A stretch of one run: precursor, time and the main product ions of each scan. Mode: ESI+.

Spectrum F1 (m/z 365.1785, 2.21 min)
mass/charge | 365.179 | 347.171 | 167.067 | 348.171 | 289.059 | 324.201 | 194.073 | 181.055 | 85.029 | 317.187 | 363.131 | 245.082 | 285.099 | 325.962 | 327.222 | 241.117 | 248.073 | 320.088 | 303.032 | 99.982 | 290.090 | 301.075 | 363.189 | 243.103 | 281.040 | 356.947 | 363.217 | 173.118 | 317.105 | 322.134 | 343.102 | 218.137 | 199.076 | 229.040 | 241.035 | 302.082
abundance | 100 | 20 | 5 | 3 | 3 | 3 | 2 | 2 | 2 | 2 | 2 | 2 | 2 | 2 | 2 | 2 | 2 | 2 | 2 | 2 | 2 | 2 | 1 | 1 | 1 | 1 | 1 | 1 | 1 | 1 | 1 | 1 | 1 | 1 | 1 | 1

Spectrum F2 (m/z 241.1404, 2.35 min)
mass/charge | 241.140 | 126.049 | 99.040 | 167.104 | 164.082 | 125.071 | 178.017 | 139.038 | 177.052 | 196.030 | 82.059 | 111.076 | 222.122 | 117.052 | 143.050 | 173.057 | 113.058 | 123.080 | 86.087 | 113.958 | 195.131 | 207.135 | 129.948 | 119.083 | 123.115 | 154.990 | 194.080 | 224.134 | 136.996 | 223.129 | 223.104 | 177.090 | 179.105 | 85.023 | 163.070 | 215.072
abundance | 100 | 17 | 15 | 11 | 7 | 7 | 6 | 6 | 5 | 5 | 5 | 5 | 5 | 5 | 5 | 5 | 5 | 5 | 4 | 4 | 4 | 4 | 4 | 4 | 4 | 4 | 4 | 4 | 4 | 4 | 3 | 3 | 3 | 3 | 3 | 3

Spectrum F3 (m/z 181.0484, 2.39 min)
mass/charge | 181.047 | 163.072 | 157.047 | 159.969 | 84.079 | 123.076 | 164.076 | 135.074 | 113.962 | 153.014 | 151.050 | 138.026 | 151.102 | 105.035 | 119.047 | 123.001 | 143.001 | 171.068 | 161.100 | 107.079 | 131.970 | 135.091 | 136.081
abundance | 100 | 5 | 5 | 5 | 5 | 5 | 5 | 4 | 4 | 4 | 4 | 4 | 4 | 4 | 4 | 3 | 3 | 3 | 3 | 3 | 3 | 2 | 2

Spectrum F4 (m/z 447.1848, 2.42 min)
mass/charge | 447.185 | 265.145 | 247.131 | 285.130 | 347.145 | 266.152 | 265.101 | 445.168 | 233.075 | 299.079 | 211.099 | 259.189 | 213.020 | 445.236 | 207.094 | 271.016 | 350.701 | 423.098 | 433.119 | 251.128 | 81.039 | 202.129 | 167.113 | 246.056 | 358.145 | 99.058 | 261.107 | 139.070 | 209.063 | 212.077 | 353.194 | 398.141 | 97.056 | 193.079 | 269.069 | 306.148
abundance | 100 | 23 | 15 | 12 | 9 | 8 | 7 | 6 | 6 | 6 | 6 | 5 | 5 | 5 | 5 | 5 | 5 | 5 | 5 | 4 | 4 | 4 | 4 | 4 | 4 | 4 | 4 | 4 | 4 | 4 | 4 | 4 | 4 | 4 | 4 | 4

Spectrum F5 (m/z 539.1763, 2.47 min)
mass/charge | 181.048 | 539.178 | 283.151 | 281.135 | 337.106 | 343.104 | 523.266 | 182.050 | 295.112 | 265.141 | 375.145 | 267.159 | 301.130 | 249.117 | 279.126 | 323.140 | 167.068 | 207.105 | 176.046 | 141.089 | 293.086 | 219.120 | 227.098 | 307.084 | 297.123 | 347.142 | 145.054 | 153.129 | 194.088 | 225.077 | 152.085 | 163.075 | 461.708 | 284.152 | 89.056 | 253.080
abundance | 100 | 99 | 80 | 57 | 33 | 26 | 20 | 18 | 17 | 14 | 13 | 13 | 13 | 12 | 12 | 12 | 12 | 11 | 10 | 9 | 9 | 9 | 9 | 9 | 8 | 8 | 8 | 8 | 8 | 8 | 8 | 8 | 8 | 7 | 7 | 7

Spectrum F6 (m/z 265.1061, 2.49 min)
mass/charge | 249.112 | 205.088 | 191.067 | 231.123 | 211.080 | 249.150 | 245.103 | 163.079 | 174.058 | 193.146 | 219.168 | 223.099 | 188.042 | 231.093 | 236.072 | 116.976 | 192.086 | 81.065 | 125.059 | 208.031 | 217.084 | 244.067 | 99.041 | 175.066 | 243.108 | 165.994 | 184.952 | 243.059 | 263.130 | 201.012 | 206.103 | 219.102 | 221.086 | 158.994 | 205.038 | 259.107
abundance | 100 | 68 | 55 | 44 | 43 | 36 | 34 | 33 | 33 | 32 | 32 | 30 | 28 | 27 | 27 | 26 | 26 | 25 | 25 | 25 | 25 | 25 | 24 | 24 | 24 | 23 | 23 | 23 | 23 | 22 | 22 | 22 | 22 | 21 | 21 | 21

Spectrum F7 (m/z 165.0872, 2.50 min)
mass/charge | 165.088 | 133.066 | 153.053 | 93.018 | 143.052 | 146.986 | 134.038 | 95.043 | 135.044
abundance | 100 | 13 | 8 | 7 | 7 | 7 | 6 | 6 | 6

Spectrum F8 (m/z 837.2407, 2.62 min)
mass/charge | 285.021 | 287.017 | 286.023 | 249.111 | 156.009 | 575.212 | 281.138 | 267.122 | 288.022
abundance | 100 | 38 | 16 | 14 | 13 | 11 | 6 | 5 | 4

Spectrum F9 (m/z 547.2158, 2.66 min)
mass/charge | 547.214 | 337.103 | 545.194 | 307.153 | 308.148 | 265.148 | 233.116 | 284.153 | 401.153 | 277.103 | 145.082 | 369.132 | 267.155 | 233.080 | 544.713 | 338.114 | 399.069 | 300.079 | 323.146 | 210.080 | 268.156 | 399.108 | 275.083 | 139.040 | 400.163 | 282.088 | 331.130 | 361.141 | 417.099 | 157.063 | 255.110 | 313.095 | 81.030 | 544.225 | 544.664 | 297.129
abundance | 100 | 29 | 18 | 11 | 6 | 5 | 4 | 4 | 4 | 4 | 4 | 4 | 3 | 3 | 3 | 3 | 3 | 3 | 3 | 3 | 3 | 3 | 3 | 2 | 2 | 2 | 2 | 2 | 2 | 2 | 2 | 2 | 2 | 2 | 2 | 2

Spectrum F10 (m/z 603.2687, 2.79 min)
mass/charge | 415.165 | 416.168 | 263.080 | 245.068 | 227.059 | 417.170
abundance | 100 | 21 | 14 | 9 | 6 | 5

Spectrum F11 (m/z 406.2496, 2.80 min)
mass/charge | 133.084 | 89.055 | 177.115 | 124.078 | 199.127 | 168.103 | 102.066 | 221.136 | 151.072 | 155.100 | 324.103 | 258.114 | 216.063 | 335.183 | 134.086 | 331.054 | 251.019 | 303.105 | 344.174 | 183.145 | 214.066 | 80.044 | 200.127 | 387.188 | 257.103 | 321.154 | 389.190 | 163.111 | 178.121 | 175.091 | 263.144 | 115.073 | 278.329 | 330.662 | 146.089 | 181.046
abundance | 100 | 61 | 54 | 49 | 31 | 29 | 24 | 23 | 16 | 15 | 14 | 13 | 13 | 13 | 11 | 11 | 10 | 10 | 10 | 10 | 10 | 9 | 9 | 9 | 9 | 9 | 9 | 9 | 9 | 8 | 8 | 8 | 8 | 8 | 7 | 7

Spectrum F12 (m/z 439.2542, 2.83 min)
mass/charge | 89.055 | 144.075 | 188.100 | 437.247 | 133.084 | 177.112 | 166.088 | 221.143 | 437.182 | 421.212 | 283.175 | 217.120 | 437.142 | 232.133 | 394.149 | 175.089 | 428.239 | 315.058 | 403.216 | 349.129 | 165.051 | 229.124 | 265.167 | 342.098 | 362.720 | 297.131 | 386.171 | 329.098 | 249.146 | 390.077 | 117.088 | 314.149
abundance | 100 | 93 | 80 | 67 | 55 | 53 | 51 | 40 | 26 | 26 | 23 | 19 | 19 | 17 | 16 | 15 | 15 | 15 | 14 | 14 | 13 | 13 | 13 | 13 | 13 | 13 | 12 | 12 | 12 | 12 | 11 | 11

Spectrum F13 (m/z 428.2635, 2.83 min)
mass/charge | 133.084 | 89.056 | 177.112 | 155.096 | 124.077 | 146.097 | 199.127 | 426.218 | 409.260 | 127.131 | 131.069 | 221.138 | 102.061 | 281.076 | 205.161 | 426.250 | 314.101 | 205.119 | 87.038 | 143.107 | 243.153 | 392.258 | 105.031 | 173.078 | 97.096 | 153.050 | 205.087 | 147.078 | 416.207 | 80.050 | 187.147 | 378.221 | 426.387 | 265.111 | 253.075 | 386.939
abundance | 100 | 68 | 57 | 44 | 37 | 19 | 18 | 13 | 13 | 13 | 12 | 12 | 11 | 11 | 10 | 10 | 10 | 9 | 9 | 9 | 8 | 8 | 8 | 8 | 7 | 7 | 7 | 7 | 7 | 7 | 7 | 7 | 7 | 7 | 6 | 6

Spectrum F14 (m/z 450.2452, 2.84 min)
mass/charge | 450.243 | 133.083 | 439.254 | 447.237 | 166.089 | 188.102 | 447.736 | 89.057 | 203.066 | 448.213 | 249.114 | 448.737 | 439.764 | 448.177 | 268.122 | 87.039 | 131.067 | 233.074 | 165.092 | 367.137 | 251.126 | 433.241 | 338.199 | 165.065 | 176.101 | 215.032 | 215.113 | 219.131 | 273.812 | 298.169 | 413.244 | 327.177 | 348.150 | 157.121 | 167.110 | 267.119
abundance | 100 | 8 | 8 | 7 | 7 | 5 | 4 | 4 | 3 | 3 | 3 | 3 | 3 | 2 | 2 | 2 | 2 | 2 | 2 | 2 | 2 | 2 | 2 | 2 | 2 | 2 | 2 | 2 | 2 | 2 | 2 | 2 | 2 | 2 | 2 | 2

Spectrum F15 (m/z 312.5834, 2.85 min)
mass/charge | 149.057 | 295.230 | 293.177 | 181.051 | 297.152 | 149.132 | 143.000 | 184.068 | 191.102 | 277.183 | 279.142 | 261.032 | 257.191 | 295.144 | 257.165 | 293.207 | 300.082 | 149.092 | 133.103 | 170.056 | 204.081 | 204.997 | 233.117 | 259.201 | 203.860 | 239.177 | 299.029 | 187.115 | 277.206 | 99.083 | 127.074 | 215.007 | 214.072 | 281.056 | 149.191 | 232.037
abundance | 100 | 23 | 19 | 18 | 16 | 16 | 15 | 14 | 14 | 13 | 13 | 12 | 11 | 11 | 11 | 11 | 11 | 11 | 10 | 10 | 10 | 10 | 10 | 10 | 10 | 10 | 10 | 9 | 9 | 9 | 9 | 9 | 9 | 9 | 8 | 8

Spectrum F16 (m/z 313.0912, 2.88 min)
mass/charge | 149.058 | 151.037 | 295.085 | 181.118 | 311.180 | 277.178 | 199.068 | 293.176 | 101.055 | 235.138 | 261.153 | 237.076 | 159.116 | 169.059 | 211.093 | 194.138 | 150.065 | 183.107 | 189.033 | 270.128 | 190.966 | 287.078 | 246.110 | 264.169 | 115.040 | 154.058 | 175.114 | 255.139 | 284.113 | 294.183 | 151.106 | 153.088 | 217.114 | 277.013 | 85.058 | 178.095
abundance | 100 | 50 | 35 | 21 | 20 | 19 | 18 | 16 | 16 | 13 | 13 | 12 | 12 | 12 | 12 | 11 | 10 | 10 | 10 | 10 | 10 | 10 | 9 | 9 | 9 | 9 | 9 | 9 | 9 | 9 | 9 | 9 | 9 | 9 | 8 | 8

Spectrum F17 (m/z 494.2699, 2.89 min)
mass/charge | 494.270 | 151.036 | 491.262 | 185.079 | 313.091 | 283.147 | 295.084 | 169.050 | 89.056 | 233.080 | 232.127 | 177.114 | 153.052 | 491.774 | 254.142 | 127.036 | 188.100 | 155.101 | 492.270 | 133.083 | 199.127 | 239.078 | 259.104 | 179.032 | 291.119 | 366.938 | 210.115 | 275.093 | 186.090 | 209.078 | 309.170 | 81.026 | 95.046 | 125.110 | 185.195 | 472.273
abundance | 100 | 28 | 11 | 10 | 10 | 9 | 8 | 8 | 6 | 6 | 5 | 5 | 5 | 4 | 4 | 4 | 4 | 4 | 3 | 3 | 3 | 3 | 3 | 3 | 3 | 3 | 3 | 2 | 2 | 2 | 2 | 2 | 2 | 2 | 2 | 2

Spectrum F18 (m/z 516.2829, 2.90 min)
mass/charge | 516.284 | 513.776 | 133.084 | 513.273 | 211.165 | 188.102 | 505.793 | 89.055 | 210.116 | 505.304 | 166.089 | 514.274 | 177.109 | 233.080 | 144.072 | 221.135 | 191.143 | 513.673 | 232.133 | 262.131 | 309.170 | 254.141 | 261.111 | 231.063 | 135.116 | 265.143 | 307.111 | 101.056 | 125.094 | 343.154 | 307.166 | 155.091 | 510.720 | 323.115 | 482.084 | 311.136
abundance | 100 | 9 | 5 | 5 | 4 | 3 | 3 | 2 | 2 | 2 | 2 | 2 | 2 | 2 | 2 | 2 | 1 | 1 | 1 | 1 | 1 | 1 | 1 | 1 | 1 | 1 | 1 | 1 | 1 | 1 | 1 | 1 | 1 | 1 | 1 | 1

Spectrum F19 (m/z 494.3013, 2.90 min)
mass/charge | 133.084 | 89.056 | 177.112 | 221.141 | 155.097 | 233.077 | 124.076 | 281.135 | 199.124 | 283.154 | 491.261 | 102.064 | 111.070 | 146.091 | 243.154 | 151.035 | 87.040 | 284.153 | 185.081 | 267.147 | 161.063 | 258.105 | 81.030 | 168.107 | 179.123 | 309.195 | 269.061 | 310.185 | 314.083 | 166.088 | 353.215 | 391.738 | 142.092 | 240.149 | 319.150 | 336.160
abundance | 100 | 73 | 41 | 40 | 37 | 33 | 28 | 28 | 27 | 25 | 19 | 17 | 14 | 14 | 10 | 10 | 9 | 8 | 7 | 6 | 6 | 6 | 6 | 6 | 6 | 6 | 6 | 6 | 6 | 6 | 6 | 6 | 5 | 5 | 5 | 5

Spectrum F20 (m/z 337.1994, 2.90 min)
mass/charge | 337.200 | 335.182 | 335.149 | 231.077 | 244.085 | 167.079 | 281.094 | 133.097 | 233.110 | 181.046 | 230.066 | 288.123 | 176.079 | 111.077 | 166.098 | 181.085 | 319.155 | 263.096 | 121.062 | 190.969 | 273.076 | 279.843 | 320.139 | 175.070 | 276.173 | 302.147 | 220.081 | 221.069 | 221.105 | 300.169 | 329.150 | 96.049 | 149.057 | 169.084 | 193.043 | 205.161
abundance | 100 | 13 | 7 | 7 | 6 | 6 | 6 | 5 | 5 | 4 | 4 | 4 | 4 | 3 | 3 | 3 | 3 | 3 | 3 | 3 | 3 | 3 | 3 | 3 | 3 | 3 | 3 | 3 | 3 | 3 | 3 | 3 | 3 | 3 | 3 | 3

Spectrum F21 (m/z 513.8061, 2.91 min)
mass/charge | 307.152 | 211.169 | 233.080 | 505.290 | 283.026 | 232.122 | 300.991 | 302.987 | 307.107 | 379.178 | 303.119 | 511.759 | 177.111 | 305.107 | 305.132 | 418.101 | 267.161 | 315.116 | 411.183 | 199.130 | 359.684 | 511.320 | 512.302 | 221.167 | 511.179 | 361.157 | 369.225 | 225.116 | 307.189 | 317.165 | 399.129 | 512.233 | 175.135 | 193.161 | 163.148 | 180.097
abundance | 100 | 94 | 65 | 63 | 54 | 53 | 40 | 39 | 37 | 35 | 33 | 33 | 30 | 29 | 29 | 28 | 27 | 27 | 27 | 25 | 25 | 25 | 24 | 23 | 23 | 23 | 23 | 22 | 22 | 22 | 22 | 22 | 21 | 21 | 21 | 21

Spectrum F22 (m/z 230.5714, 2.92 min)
mass/charge | 105.030 | 197.011 | 215.022 | 149.058 | 178.999 | 207.055 | 181.036 | 160.989 | 225.065 | 163.026 | 150.060 | 106.033 | 145.015
abundance | 100 | 36 | 22 | 18 | 18 | 12 | 10 | 10 | 9 | 9 | 8 | 7 | 6

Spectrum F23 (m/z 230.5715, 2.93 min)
mass/charge | 105.030 | 197.011 | 215.023 | 179.001 | 149.057 | 160.989 | 207.054 | 225.066 | 163.026 | 150.062 | 181.036 | 106.033 | 145.016
abundance | 100 | 44 | 41 | 33 | 28 | 17 | 16 | 15 | 12 | 11 | 11 | 8 | 7

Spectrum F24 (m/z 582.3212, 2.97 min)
mass/charge | 582.323 | 579.314 | 580.320 | 579.842 | 188.102 | 267.158 | 351.215 | 166.086 | 337.105 | 133.082 | 144.074 | 558.018 | 421.148 | 571.340 | 233.080 | 189.108 | 221.128 | 347.178 | 571.844 | 365.170 | 281.137 | 208.121 | 545.415 | 311.183 | 93.062 | 209.131 | 331.193 | 372.103 | 476.166 | 239.072 | 295.078 | 339.120 | 571.315
abundance | 100 | 10 | 7 | 4 | 4 | 4 | 4 | 3 | 3 | 3 | 3 | 3 | 2 | 2 | 2 | 2 | 2 | 2 | 2 | 2 | 2 | 2 | 2 | 2 | 2 | 2 | 2 | 2 | 2 | 2 | 2 | 2 | 2

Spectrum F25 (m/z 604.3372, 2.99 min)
mass/charge | 604.336 | 177.111 | 593.342 | 351.176 | 89.055 | 335.182 | 601.338 | 221.138 | 601.839 | 601.886 | 365.161 | 602.343 | 391.174 | 593.847 | 232.133 | 352.233 | 373.198 | 541.165 | 285.065 | 323.151 | 351.227 | 133.082 | 365.132 | 215.100 | 513.200 | 569.091 | 305.141 | 321.127 | 293.172 | 559.595 | 253.149 | 143.107 | 567.309 | 273.070 | 362.208 | 441.160
abundance | 100 | 5 | 5 | 5 | 4 | 4 | 4 | 4 | 4 | 3 | 3 | 3 | 3 | 3 | 2 | 2 | 2 | 2 | 2 | 2 | 2 | 2 | 2 | 2 | 2 | 2 | 2 | 2 | 2 | 2 | 2 | 2 | 2 | 2 | 2 | 2

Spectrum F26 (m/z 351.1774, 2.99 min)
mass/charge | 351.182 | 235.095 | 349.197 | 349.162 | 293.134 | 236.098 | 333.204 | 277.106 | 331.191 | 335.173 | 207.106 | 291.157 | 205.121 | 109.057 | 168.111 | 209.071 | 323.113 | 331.148 | 177.056 | 306.008 | 333.153 | 191.106 | 196.073 | 268.115 | 165.088 | 97.058 | 135.037 | 308.995 | 83.047 | 154.092 | 230.066 | 231.134 | 259.166 | 297.171 | 349.087 | 142.126
abundance | 100 | 84 | 47 | 36 | 27 | 20 | 18 | 15 | 6 | 6 | 5 | 5 | 5 | 5 | 5 | 5 | 5 | 5 | 5 | 5 | 5 | 4 | 4 | 4 | 4 | 4 | 4 | 4 | 4 | 4 | 4 | 4 | 4 | 4 | 4 | 4

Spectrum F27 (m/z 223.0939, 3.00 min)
mass/charge | 223.094 | 159.965 | 205.094 | 123.082 | 202.110 | 150.094 | 131.086 | 181.089 | 109.057 | 83.045 | 113.095 | 193.156 | 212.085 | 85.022 | 152.074 | 200.084 | 135.078 | 163.110 | 167.110 | 127.069 | 181.037 | 181.120 | 199.993 | 184.963 | 164.970 | 194.075
abundance | 100 | 9 | 9 | 8 | 8 | 8 | 8 | 8 | 7 | 7 | 6 | 6 | 6 | 6 | 6 | 6 | 6 | 6 | 6 | 5 | 5 | 5 | 5 | 4 | 4 | 3

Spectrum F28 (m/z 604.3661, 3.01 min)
mass/charge | 133.085 | 221.139 | 89.053 | 277.098 | 177.107 | 337.107 | 102.067 | 199.122 | 243.147 | 124.079 | 351.222 | 365.137 | 117.087 | 153.052 | 310.105 | 344.132 | 602.267 | 189.097 | 460.213 | 349.202 | 393.195 | 601.324 | 381.178 | 303.128 | 335.181 | 530.278 | 289.146 | 457.015 | 179.110 | 195.072 | 364.745 | 513.183 | 168.102 | 231.060 | 269.155 | 273.143
abundance | 100 | 69 | 48 | 48 | 43 | 38 | 29 | 25 | 24 | 23 | 22 | 21 | 21 | 20 | 20 | 19 | 19 | 18 | 18 | 17 | 17 | 17 | 16 | 16 | 15 | 15 | 15 | 14 | 14 | 14 | 14 | 14 | 13 | 13 | 13 | 13

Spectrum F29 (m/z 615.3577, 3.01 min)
mass/charge | 133.082 | 166.089 | 210.111 | 613.234 | 283.177 | 89.057 | 277.104 | 144.075 | 612.328 | 298.175 | 613.332 | 221.139 | 613.380 | 188.104 | 191.072 | 254.140 | 193.085 | 296.124 | 612.821 | 87.038 | 205.081 | 305.145 | 387.148 | 555.316 | 526.099 | 157.100 | 177.110 | 207.071 | 209.076 | 237.090 | 394.179 | 612.872 | 367.207 | 279.161 | 306.142 | 147.039
abundance | 100 | 99 | 74 | 58 | 52 | 50 | 50 | 48 | 43 | 43 | 42 | 40 | 40 | 38 | 33 | 32 | 31 | 31 | 31 | 30 | 29 | 28 | 28 | 27 | 26 | 25 | 25 | 25 | 25 | 25 | 25 | 25 | 23 | 23 | 23 | 22

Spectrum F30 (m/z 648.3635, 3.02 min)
mass/charge | 648.359 | 337.104 | 645.869 | 338.107 | 188.103 | 646.382 | 351.216 | 307.155 | 305.137 | 645.355 | 335.185 | 245.132 | 363.219 | 181.048 | 309.175 | 367.200 | 277.106 | 133.085 | 374.726 | 449.248 | 645.267 | 556.386 | 212.062 | 342.871 | 403.183 | 443.186 | 567.049 | 569.574 | 341.865 | 638.378 | 174.086 | 210.120 | 373.112 | 509.658 | 537.286 | 194.122
abundance | 100 | 23 | 17 | 9 | 7 | 7 | 7 | 6 | 6 | 6 | 4 | 4 | 4 | 4 | 4 | 4 | 4 | 4 | 4 | 4 | 3 | 3 | 3 | 3 | 3 | 3 | 3 | 3 | 3 | 3 | 3 | 3 | 3 | 3 | 3 | 3

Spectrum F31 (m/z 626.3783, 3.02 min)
mass/charge | 623.031 | 624.036 | 622.031 | 133.082 | 541.012
abundance | 100 | 33 | 7 | 6 | 5

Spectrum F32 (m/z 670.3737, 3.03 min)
mass/charge | 670.374 | 667.879 | 668.401 | 81.029 | 456.782 | 131.091 | 133.089 | 199.122 | 121.096 | 351.186 | 512.814 | 367.217 | 667.930 | 181.051 | 177.088 | 542.177 | 82.035 | 659.390 | 95.081 | 125.056 | 211.127 | 549.351 | 345.184 | 367.196 | 177.112 | 223.132 | 337.218 | 369.191 | 618.942 | 659.873 | 192.074 | 222.114 | 372.719 | 567.326 | 667.386 | 427.129
abundance | 100 | 8 | 7 | 7 | 6 | 5 | 5 | 4 | 4 | 4 | 4 | 4 | 4 | 4 | 4 | 4 | 4 | 4 | 3 | 3 | 3 | 3 | 3 | 3 | 3 | 3 | 3 | 3 | 3 | 3 | 3 | 3 | 3 | 3 | 3 | 3

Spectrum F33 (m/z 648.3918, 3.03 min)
mass/charge | 337.105 | 177.112 | 133.084 | 243.152 | 155.098 | 646.380 | 645.345 | 260.157 | 233.082 | 337.202 | 89.054 | 167.104 | 339.208 | 365.152 | 173.092 | 186.115 | 377.252 | 188.098 | 397.688 | 517.823 | 645.884 | 117.087 | 305.157 | 347.186 | 449.518 | 519.822 | 134.086 | 365.196 | 102.072 | 351.209 | 124.081 | 221.140 | 301.199 | 361.168 | 441.120 | 255.169
abundance | 100 | 24 | 23 | 18 | 18 | 16 | 15 | 13 | 12 | 11 | 11 | 10 | 10 | 10 | 9 | 9 | 9 | 9 | 9 | 9 | 9 | 9 | 9 | 9 | 9 | 9 | 8 | 8 | 8 | 8 | 8 | 8 | 8 | 8 | 8 | 8

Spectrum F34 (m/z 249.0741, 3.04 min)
mass/charge | 129.049 | 249.075 | 141.016 | 165.085 | 204.098 | 228.083 | 202.103 | 183.009 | 162.092 | 243.087 | 229.087 | 236.110 | 181.106 | 187.087 | 163.086 | 178.999 | 130.053 | 133.099 | 192.111 | 181.038
abundance | 100 | 77 | 31 | 30 | 29 | 28 | 27 | 26 | 21 | 20 | 19 | 19 | 17 | 17 | 17 | 17 | 16 | 16 | 16 | 15

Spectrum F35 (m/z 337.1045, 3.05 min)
mass/charge | 337.105 | 335.185 | 85.060 | 335.136 | 293.175 | 299.144 | 309.128 | 224.096 | 267.159 | 226.108 | 249.093 | 141.087 | 240.101 | 256.128 | 289.155 | 249.141 | 278.142 | 136.079 | 167.081 | 223.098 | 227.109 | 313.981 | 225.134 | 233.073 | 135.079 | 278.102 | 231.133 | 245.126 | 251.110 | 268.098 | 289.036 | 319.151 | 321.139 | 133.101 | 223.130 | 224.146
abundance | 100 | 15 | 3 | 2 | 2 | 2 | 2 | 2 | 2 | 2 | 2 | 1 | 1 | 1 | 1 | 1 | 1 | 1 | 1 | 1 | 1 | 1 | 1 | 1 | 1 | 1 | 1 | 1 | 1 | 1 | 1 | 1 | 1 | 1 | 1 | 1

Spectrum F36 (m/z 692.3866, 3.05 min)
mass/charge | 692.390 | 351.177 | 351.215 | 689.901 | 352.223 | 151.071 | 337.113 | 237.110 | 601.375 | 489.266 | 689.361 | 433.265 | 291.171 | 405.004 | 690.400 | 502.074 | 254.139 | 287.174 | 144.069 | 331.197 | 335.208 | 643.816 | 690.256 | 544.093 | 321.165 | 393.230 | 528.447 | 681.388 | 135.080 | 505.786 | 167.105 | 295.171 | 381.187 | 447.280 | 496.910 | 587.309
abundance | 100 | 11 | 10 | 9 | 7 | 6 | 6 | 5 | 5 | 5 | 5 | 4 | 4 | 4 | 4 | 4 | 4 | 4 | 4 | 4 | 4 | 4 | 4 | 4 | 4 | 4 | 4 | 4 | 3 | 3 | 3 | 3 | 3 | 3 | 3 | 3

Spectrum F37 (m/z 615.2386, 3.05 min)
mass/charge | 615.236 | 612.340 | 613.349 | 167.068 | 492.030 | 161.059 | 269.044 | 283.173 | 349.102 | 177.050 | 219.103 | 281.176 | 613.251 | 408.246 | 613.214 | 371.132 | 375.891 | 173.096 | 173.110 | 265.139 | 357.148 | 283.091 | 343.037 | 442.663 | 359.112 | 506.757 | 519.290 | 389.118 | 467.570 | 470.007 | 470.228 | 195.112 | 298.186 | 307.005 | 315.106 | 480.257
abundance | 100 | 32 | 26 | 15 | 15 | 14 | 12 | 11 | 11 | 11 | 10 | 10 | 10 | 10 | 10 | 9 | 9 | 9 | 9 | 9 | 9 | 9 | 9 | 9 | 8 | 8 | 8 | 8 | 8 | 8 | 8 | 8 | 8 | 8 | 8 | 8

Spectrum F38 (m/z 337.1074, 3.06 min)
mass/charge | 337.105 | 335.184 | 335.147 | 235.094 | 317.117 | 213.076 | 267.135 | 291.169 | 129.067 | 149.096 | 307.136 | 320.183 | 237.035 | 263.092 | 179.067 | 205.035 | 249.144 | 150.048 | 240.127 | 309.667 | 97.022 | 126.123 | 296.082 | 163.137 | 168.063 | 211.136 | 237.150 | 321.190 | 171.094 | 180.140 | 209.157 | 215.099 | 218.071 | 259.084 | 272.118 | 289.128
abundance | 100 | 11 | 6 | 2 | 2 | 2 | 1 | 1 | 1 | 1 | 1 | 1 | 1 | 1 | 1 | 1 | 1 | 1 | 1 | 1 | 1 | 1 | 1 | 1 | 1 | 1 | 1 | 1 | 1 | 1 | 1 | 1 | 1 | 1 | 1 | 1

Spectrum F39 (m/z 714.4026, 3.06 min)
mass/charge | 714.401 | 711.381 | 188.098 | 131.081 | 185.111 | 95.046 | 167.075 | 367.208 | 437.250 | 341.119 | 473.296 | 167.105 | 711.914 | 712.394 | 81.027 | 338.145 | 453.153 | 703.391 | 661.358 | 369.134 | 370.205 | 206.107 | 234.114 | 375.106 | 383.196 | 429.450 | 149.091 | 219.127 | 351.178 | 463.454 | 598.314 | 321.194 | 417.151 | 475.096 | 337.129 | 670.445
abundance | 100 | 21 | 15 | 13 | 12 | 11 | 10 | 10 | 10 | 10 | 10 | 9 | 9 | 9 | 9 | 9 | 9 | 9 | 9 | 8 | 8 | 8 | 8 | 8 | 8 | 8 | 8 | 8 | 8 | 8 | 8 | 8 | 8 | 8 | 8 | 8

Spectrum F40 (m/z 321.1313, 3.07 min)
mass/charge | 321.132 | 319.113 | 319.150 | 123.039 | 183.099 | 305.177 | 165.059 | 244.101 | 207.138 | 242.093 | 177.074 | 218.116 | 213.099 | 267.055 | 234.119 | 257.975 | 283.051 | 235.095 | 261.089 | 161.006 | 193.068 | 265.098 | 189.116 | 161.062 | 180.071 | 272.937 | 145.099 | 216.028 | 217.950 | 229.045 | 230.058 | 137.091 | 151.110 | 215.036 | 260.933 | 113.056
abundance | 100 | 11 | 6 | 5 | 4 | 3 | 3 | 3 | 3 | 3 | 3 | 3 | 2 | 2 | 2 | 2 | 2 | 2 | 2 | 2 | 2 | 2 | 2 | 2 | 2 | 2 | 2 | 2 | 2 | 2 | 2 | 2 | 2 | 2 | 2 | 2

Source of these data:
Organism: Homo sapiens
Instrument: maXis
Project: DrugMetabolism
Accession: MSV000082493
